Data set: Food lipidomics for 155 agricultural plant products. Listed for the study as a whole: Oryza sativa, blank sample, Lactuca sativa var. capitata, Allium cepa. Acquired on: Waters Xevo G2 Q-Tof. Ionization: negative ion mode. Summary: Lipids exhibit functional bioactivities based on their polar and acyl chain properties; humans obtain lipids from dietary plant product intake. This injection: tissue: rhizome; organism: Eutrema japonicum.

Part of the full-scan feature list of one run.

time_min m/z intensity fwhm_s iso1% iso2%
11.33 187.946 2.1e2 3 - -
11.34 669.464 2.5e2 5 - -
11.34 221.842 2.3e2 1 - -
11.35 344.186 1.2e2 2 - -
11.35 123.059 3.6e2 1 - -
11.35 671.470 2.3e2 1 - -
11.36 243.898 2.0e2 3 - -
11.37 119.025 1.5e2 2 - -
11.37 144.883 3.0e2 3 - -
11.37 691.443 2.1e2 2 - -
11.38 216.881 3.3e2 2 - -
11.38 189.860 1.4e2 2 - -
11.38 299.202 5.5e2 5 - -
11.38 146.965 4.0e2 7 - -
11.38 318.718 1.9e2 2 - -
11.38 142.881 3.5e2 5 - -
11.40 324.710 2.2e2 1 - -
11.40 320.717 3.3e2 5 - -
11.41 695.478 4.2e2 2 - -
11.41 139.007 1.2e2 2 - -
11.42 219.846 3.9e2 3 - -
11.43 144.882 2.9e2 3 - -
11.43 691.432 1.6e2 4 - -
11.43 243.900 1.6e2 1 - -
11.44 197.808 2.5e2 2 - -
11.45 136.052 2.8e2 2 - -
11.45 693.439 1.9e2 2 - -
11.45 199.801 1.6e2 1 - -
11.46 142.882 2.6e2 3 - -
11.46 124.051 2.5e2 2 - -
11.46 177.902 2.0e2 2 - -
11.46 101.936 1.4e2 3 - -
11.46 695.470 3.2e2 2 61 -
11.47 669.454 2.9e2 2 - -
11.47 265.147 1.4e2 2 - -
11.47 139.007 1.4e2 1 - -
11.47 195.819 1.3e2 2 - -
11.48 150.069 2.2e2 1 - -
11.48 195.809 1.5e2 2 - -
11.48 243.959 1.5e2 2 - -
11.48 231.934 1.4e2 1 - -
11.48 121.040 4.0e2 2 - -
11.48 144.883 3.2e2 2 - -
11.48 187.944 2.3e2 1 - -
11.49 146.966 4.7e2 3 - -
11.49 119.947 1.4e2 3 - -
11.49 693.468 1.2e2 1 - -
11.50 197.812 3.9e2 2 - -
11.50 148.053 2.8e2 2 - -
11.50 162.841 1.5e2 2 - -
11.50 199.806 3.8e2 1 - -
11.50 127.050 1.9e2 4 - -
11.51 693.442 2.0e2 1 - -
11.51 691.437 1.8e2 2 - -
11.52 695.462 4.2e2 4 - -
11.52 124.053 1.8e2 2 - -
11.53 320.720 3.3e2 3 - -
11.53 243.954 1.3e2 2 - -
11.53 245.895 1.3e2 2 - -
11.53 182.839 3.0e2 2 - -
11.53 142.881 1.8e2 1 - -
11.53 199.803 1.5e2 2 - -
11.54 101.933 4.2e2 1 - -
11.54 121.044 1.5e2 3 - -
11.54 669.451 3.4e2 1 - -
11.54 144.881 3.0e2 4 - -
11.55 324.711 2.4e2 3 - -
11.55 136.051 1.8e2 1 - -
11.56 157.931 3.5e2 1 - -
11.56 697.482 2.1e2 2 - -
11.57 197.807 3.0e2 1 - -
11.57 219.849 3.6e2 6 - -
11.57 187.939 2.1e2 3 - -
11.58 146.968 3.0e2 3 - -
11.58 299.200 5.2e2 4 - -
11.58 109.039 4.0e2 2 - -
11.58 669.460 2.7e2 2 - -
11.58 696.464 1.9e2 3 - -
11.58 320.714 2.7e2 2 - -
11.59 322.721 4.2e2 3 - -
11.59 261.894 2.5e2 2 - -
11.59 223.840 1.2e2 2 - -
11.60 221.843 4.2e2 3 - -
11.60 263.894 2.0e2 1 - -
11.60 136.051 1.9e2 1 - -
11.60 197.808 3.8e2 1 - -
11.61 109.042 5.2e2 5 - -
11.61 144.879 2.7e2 2 - -
11.61 199.804 1.9e2 3 - -
11.61 123.057 1.8e2 4 - -
11.62 299.198 3.3e2 2 - -
11.62 734.462 2.3e2 2 - -
11.62 159.894 1.3e2 2 - -
11.64 693.458 2.5e2 2 - -
11.64 693.442 1.4e2 2 - -
11.65 299.204 4.7e2 4 - -
11.65 257.821 2.8e2 2 - -
11.65 142.885 1.9e2 5 - -
11.65 197.808 4.1e2 5 - -
11.65 320.716 3.6e2 4 - -
11.65 243.893 2.9e2 1 - -
11.66 137.029 2.1e2 2 - -
11.66 758.460 1.4e2 1 - -
11.66 696.476 1.2e2 3 - -
11.67 124.052 1.5e2 2 - -
11.67 182.838 1.4e2 3 - -
11.67 187.943 2.7e2 2 - -
11.67 485.274 1.6e2 4 - -
11.67 195.807 2.9e2 3 - -
11.68 139.005 2.0e2 2 - -
11.68 324.717 3.1e2 3 - -
11.68 107.021 2.1e2 1 - -
11.69 299.198 5.6e2 8 - -
11.69 144.885 2.6e2 3 - -
11.69 135.019 1.5e2 2 - -
11.69 144.878 4.4e2 6 - -
11.69 219.847 3.0e2 3 - -
11.70 148.048 1.6e2 2 - -
11.70 160.839 1.2e2 2 - -
11.70 243.902 1.8e2 4 - -
11.70 430.631 1.3e2 1 - -
11.70 130.992 2.5e2 2 - -
11.72 695.458 3.2e2 2 - -
11.72 106.040 1.5e2 5 - -
11.72 180.862 2.2e2 1 - -
11.72 127.050 1.2e2 2 - -
11.72 243.897 1.6e2 2 - -
11.73 322.711 4.0e2 2 - -
11.73 261.893 1.3e2 1 - -
11.74 157.929 2.7e2 2 - -
11.75 696.466 1.8e2 1 - -
11.75 669.443 2.0e2 4 - -
11.75 485.284 1.6e2 3 - -
11.75 110.041 1.3e2 2 - -
11.76 693.457 2.5e2 2 - -
11.77 197.812 3.0e2 1 - -
11.77 123.053 1.4e2 3 - -
11.77 697.487 1.2e2 2 - -
11.77 322.716 4.0e2 1 - -
11.77 142.883 3.5e2 5 - -
11.78 106.037 1.4e2 3 - -
11.78 195.814 3.4e2 2 - -
11.78 219.847 2.8e2 4 - -
11.80 255.817 2.4e2 3 - -
11.80 669.460 1.8e2 4 - -
11.80 123.022 1.5e2 2 - -
11.80 695.460 3.8e2 5 - -
11.81 182.836 2.2e2 2 - -
11.81 123.054 2.1e2 1 - -
11.81 693.444 1.9e2 2 - -
11.82 324.715 2.0e2 3 - -
11.82 243.942 1.6e2 2 - -
11.82 144.880 3.5e2 7 - -
11.82 199.802 2.3e2 1 - -
11.83 231.927 1.3e2 2 - -
11.84 318.718 1.9e2 2 - -
11.85 255.824 1.7e2 2 - -
11.85 201.954 1.2e2 2 - -
11.85 146.877 1.3e2 2 - -
11.85 695.457 5.6e2 1 - -
11.85 134.893 1.2e2 2 - -
11.86 697.490 2.1e2 2 - -
11.87 162.892 1.7e2 3 - -
11.88 138.018 1.2e2 4 - -
11.88 136.051 1.7e2 7 - -
11.88 112.984 1.4e2 3 - -
11.89 100.926 4.1e2 2 - -
11.89 171.950 2.5e2 2 - -
11.89 671.471 1.9e2 2 - -
11.90 221.841 3.2e2 2 - -
11.90 691.432 1.2e2 1 - -
11.90 322.718 4.2e2 3 - -
11.91 695.469 3.3e2 3 - -
11.91 195.810 2.5e2 12 - -
11.92 669.450 3.5e2 3 - -
11.92 324.717 1.6e2 2 - -
11.93 121.038 2.3e2 1 - -
11.93 159.890 1.6e2 3 - -
11.93 123.055 1.6e2 4 - -
11.93 130.993 1.5e2 3 - -
11.94 109.037 4.4e2 4 - -
11.95 324.713 2.5e2 1 - -
11.95 322.718 4.4e2 3 - -
11.96 124.050 1.8e2 3 - -
11.96 107.022 1.8e2 2 - -
11.96 106.039 1.3e2 2 - -
11.97 695.462 3.0e2 2 - -
11.97 691.435 1.6e2 3 - -
11.98 201.956 1.4e2 2 - -
11.98 243.894 2.6e2 2 - -
11.99 693.447 3.3e2 2 - -
11.99 142.879 2.9e2 2 - -
11.99 669.443 4.0e2 1 - -
11.99 150.061 1.7e2 1 - -
12.00 671.471 1.9e2 1 - -
12.00 255.822 2.0e2 3 - -
12.00 146.964 3.6e2 2 - -
12.00 219.847 2.8e2 3 - -
12.01 320.719 2.6e2 5 - -
12.02 137.037 1.2e2 1 - -
